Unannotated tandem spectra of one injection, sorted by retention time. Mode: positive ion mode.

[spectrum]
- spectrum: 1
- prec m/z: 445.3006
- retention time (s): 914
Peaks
185.017, 0.096 | 187.140, 0.065 | 277.098, 0.183 | 293.094, 0.087 |
300.059, 0.081 | 441.922, 0.078 | 443.256, 0.068 | 443.287, 0.076 |
443.319, 0.079 | 445.302, 1.000

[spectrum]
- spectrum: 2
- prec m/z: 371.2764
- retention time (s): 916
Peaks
99.048, 0.141 | 157.014, 0.192 | 162.134, 0.123 | 176.004, 0.206 |
182.894, 0.123 | 208.886, 0.123 | 218.861, 0.163 | 279.918, 0.128 |
327.151, 0.143 | 371.275, 1.000

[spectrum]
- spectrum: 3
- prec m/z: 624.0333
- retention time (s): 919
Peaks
331.956, 0.021 | 393.972, 0.037 | 415.971, 0.022 | 455.985, 0.035 |
475.992, 0.033 | 477.987, 0.040 | 540.005, 0.118 | 558.014, 0.049 |
622.029, 1.000 | 624.034, 0.032

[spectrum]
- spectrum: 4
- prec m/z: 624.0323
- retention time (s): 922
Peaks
393.969, 0.030 | 413.974, 0.024 | 455.987, 0.034 | 475.991, 0.031 |
477.987, 0.061 | 540.005, 0.132 | 558.017, 0.042 | 622.029, 1.000 |
624.033, 0.029

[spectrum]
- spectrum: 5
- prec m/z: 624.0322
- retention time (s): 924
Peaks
393.969, 0.029 | 413.977, 0.025 | 415.971, 0.031 | 455.987, 0.031 |
475.995, 0.036 | 477.989, 0.044 | 540.005, 0.141 | 558.015, 0.040 |
622.029, 1.000 | 624.035, 0.024

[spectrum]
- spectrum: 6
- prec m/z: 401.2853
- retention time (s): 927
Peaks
115.961, 0.414 | 116.969, 0.213 | 117.959, 0.221 | 131.973, 0.188 |
133.972, 0.192 | 167.939, 0.213 | 247.931, 0.227 | 316.983, 0.201 |
331.948, 0.318 | 401.282, 1.000

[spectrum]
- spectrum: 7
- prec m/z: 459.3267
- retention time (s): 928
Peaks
117.963, 0.096 | 226.062, 0.088 | 246.811, 0.083 | 288.993, 0.093 |
293.100, 0.120 | 301.835, 0.084 | 339.200, 0.105 | 363.730, 0.087 |
388.898, 0.100 | 459.327, 1.000

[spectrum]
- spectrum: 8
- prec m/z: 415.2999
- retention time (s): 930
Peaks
115.986, 0.148 | 125.024, 0.104 | 130.970, 0.100 | 172.002, 0.097 |
182.835, 0.101 | 193.864, 0.101 | 213.884, 0.103 | 364.996, 0.100 |
370.206, 0.107 | 415.301, 1.000

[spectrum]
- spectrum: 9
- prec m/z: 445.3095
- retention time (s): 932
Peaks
84.085, 0.103 | 128.985, 0.096 | 154.005, 0.105 | 225.880, 0.096 |
290.353, 0.097 | 297.033, 0.094 | 337.946, 0.094 | 354.840, 0.103 |
368.284, 0.106 | 445.311, 1.000

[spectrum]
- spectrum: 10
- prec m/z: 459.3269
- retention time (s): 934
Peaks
91.055, 0.122 | 188.990, 0.152 | 201.863, 0.122 | 286.935, 0.127 |
290.282, 0.124 | 293.103, 0.162 | 336.194, 0.122 | 357.213, 0.178 |
408.210, 0.127 | 459.327, 1.000

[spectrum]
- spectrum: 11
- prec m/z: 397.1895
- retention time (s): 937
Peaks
97.967, 0.173 | 115.960, 1.000 | 133.971, 0.185 | 142.004, 0.182 |
220.861, 0.386 | 236.873, 0.206 | 238.872, 0.305 | 267.933, 0.168 |
314.845, 0.168 | 326.985, 0.192

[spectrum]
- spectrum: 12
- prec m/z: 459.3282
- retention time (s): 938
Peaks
143.859, 0.169 | 149.021, 0.153 | 152.939, 0.147 | 198.998, 0.153 |
201.123, 0.144 | 228.036, 0.171 | 283.815, 0.176 | 293.101, 0.193 |
337.179, 0.153 | 459.329, 1.000

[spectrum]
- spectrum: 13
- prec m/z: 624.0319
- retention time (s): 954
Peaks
331.956, 0.021 | 393.970, 0.041 | 415.972, 0.024 | 455.987, 0.029 |
475.992, 0.034 | 477.989, 0.052 | 540.004, 0.144 | 558.016, 0.051 |
622.029, 1.000 | 624.033, 0.022

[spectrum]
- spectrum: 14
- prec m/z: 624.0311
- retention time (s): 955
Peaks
331.953, 0.023 | 393.969, 0.040 | 415.974, 0.022 | 455.986, 0.033 |
475.994, 0.029 | 477.987, 0.065 | 540.006, 0.130 | 558.016, 0.052 |
622.029, 1.000 | 624.034, 0.023

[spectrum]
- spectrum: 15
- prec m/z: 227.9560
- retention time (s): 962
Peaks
97.969, 0.136 | 100.932, 0.309 | 105.935, 0.202 | 117.934, 0.259 |
118.942, 0.251 | 128.939, 0.165 | 141.958, 0.243 | 145.929, 1.000 |
146.933, 0.124 | 163.940, 0.174

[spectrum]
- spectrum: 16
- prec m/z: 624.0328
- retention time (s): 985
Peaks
393.970, 0.029 | 413.978, 0.022 | 455.987, 0.024 | 475.993, 0.022 |
477.988, 0.047 | 540.005, 0.119 | 558.015, 0.041 | 622.029, 1.000 |
624.032, 0.024

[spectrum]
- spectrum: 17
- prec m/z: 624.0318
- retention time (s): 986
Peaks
393.970, 0.026 | 415.971, 0.022 | 455.986, 0.023 | 475.990, 0.028 |
477.987, 0.057 | 540.005, 0.115 | 558.015, 0.032 | 622.029, 1.000 |
624.032, 0.022

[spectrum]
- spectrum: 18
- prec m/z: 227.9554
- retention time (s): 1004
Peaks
97.992, 0.127 | 100.931, 0.658 | 105.934, 0.301 | 117.936, 0.271 |
118.944, 0.260 | 128.940, 0.216 | 141.958, 0.198 | 144.921, 0.347 |
145.931, 1.000 | 163.940, 0.502

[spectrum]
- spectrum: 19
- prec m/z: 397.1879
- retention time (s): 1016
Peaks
115.959, 1.000 | 127.993, 0.240 | 133.969, 0.256 | 141.969, 0.272 |
152.983, 0.143 | 170.002, 0.191 | 228.905, 0.200 | 229.958, 0.171 |
293.767, 0.142 | 313.940, 0.276

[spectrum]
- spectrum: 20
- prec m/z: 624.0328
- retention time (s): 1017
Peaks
393.970, 0.029 | 413.976, 0.022 | 455.984, 0.028 | 475.992, 0.027 |
477.988, 0.048 | 540.004, 0.120 | 558.015, 0.039 | 622.029, 1.000 |
624.032, 0.021

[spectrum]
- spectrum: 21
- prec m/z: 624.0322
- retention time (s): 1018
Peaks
393.969, 0.027 | 455.985, 0.028 | 475.991, 0.033 | 477.988, 0.046 |
540.005, 0.118 | 558.016, 0.040 | 622.029, 1.000 | 624.032, 0.024

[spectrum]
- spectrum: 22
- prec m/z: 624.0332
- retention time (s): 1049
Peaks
393.970, 0.027 | 415.971, 0.022 | 455.985, 0.023 | 475.989, 0.042 |
477.987, 0.053 | 540.004, 0.133 | 558.015, 0.037 | 622.029, 1.000

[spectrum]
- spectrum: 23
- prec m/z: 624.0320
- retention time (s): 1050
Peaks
393.970, 0.042 | 413.975, 0.028 | 415.970, 0.025 | 455.987, 0.038 |
475.993, 0.031 | 477.988, 0.058 | 540.005, 0.124 | 558.015, 0.049 |
622.029, 1.000 | 624.032, 0.026

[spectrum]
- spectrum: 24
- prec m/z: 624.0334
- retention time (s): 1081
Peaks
393.970, 0.044 | 413.977, 0.021 | 415.972, 0.021 | 455.987, 0.028 |
475.993, 0.032 | 477.988, 0.057 | 540.004, 0.134 | 558.015, 0.039 |
622.029, 1.000 | 624.033, 0.023

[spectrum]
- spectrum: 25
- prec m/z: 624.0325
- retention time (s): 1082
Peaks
393.968, 0.035 | 413.976, 0.022 | 455.987, 0.034 | 475.992, 0.033 |
477.988, 0.042 | 540.005, 0.122 | 558.015, 0.046 | 622.029, 1.000 |
624.032, 0.025

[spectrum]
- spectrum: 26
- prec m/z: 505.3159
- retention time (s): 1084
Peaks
174.981, 0.025 | 227.874, 0.024 | 238.776, 0.024 | 287.142, 0.029 |
336.121, 0.046 | 337.129, 1.000 | 338.131, 0.156 | 339.126, 0.108 |
503.345, 0.033 | 505.320, 0.037

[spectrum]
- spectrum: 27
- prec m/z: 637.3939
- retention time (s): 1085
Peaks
233.116, 0.050 | 248.046, 0.054 | 315.962, 0.053 | 420.902, 0.052 |
468.198, 0.088 | 469.206, 1.000 | 470.212, 0.215 | 471.202, 0.135 |
624.388, 0.058 | 635.427, 0.138

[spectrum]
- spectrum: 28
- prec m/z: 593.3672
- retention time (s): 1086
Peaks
149.130, 0.079 | 337.850, 0.080 | 374.032, 0.085 | 423.162, 0.084 |
424.174, 0.265 | 425.125, 0.089 | 425.181, 1.000 | 426.185, 0.313 |
427.177, 0.228 | 591.409, 0.103

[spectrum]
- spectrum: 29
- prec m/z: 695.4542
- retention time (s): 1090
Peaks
133.087, 0.011 | 216.209, 0.012 | 358.843, 0.012 | 529.223, 0.015 |
611.000, 0.014 | 650.078, 0.013 | 675.474, 0.021 | 692.508, 0.016 |
693.363, 0.016 | 695.454, 1.000

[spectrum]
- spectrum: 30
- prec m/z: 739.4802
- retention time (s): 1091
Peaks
133.086, 0.018 | 135.090, 0.017 | 255.140, 0.022 | 302.021, 0.016 |
399.975, 0.017 | 444.188, 0.016 | 525.693, 0.016 | 547.313, 0.015 |
616.989, 0.016 | 739.480, 1.000

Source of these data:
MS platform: maXis
Study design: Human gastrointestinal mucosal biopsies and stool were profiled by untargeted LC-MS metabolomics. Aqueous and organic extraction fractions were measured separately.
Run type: blank
Method: organic extract, maXis
Dataset: Human dataset
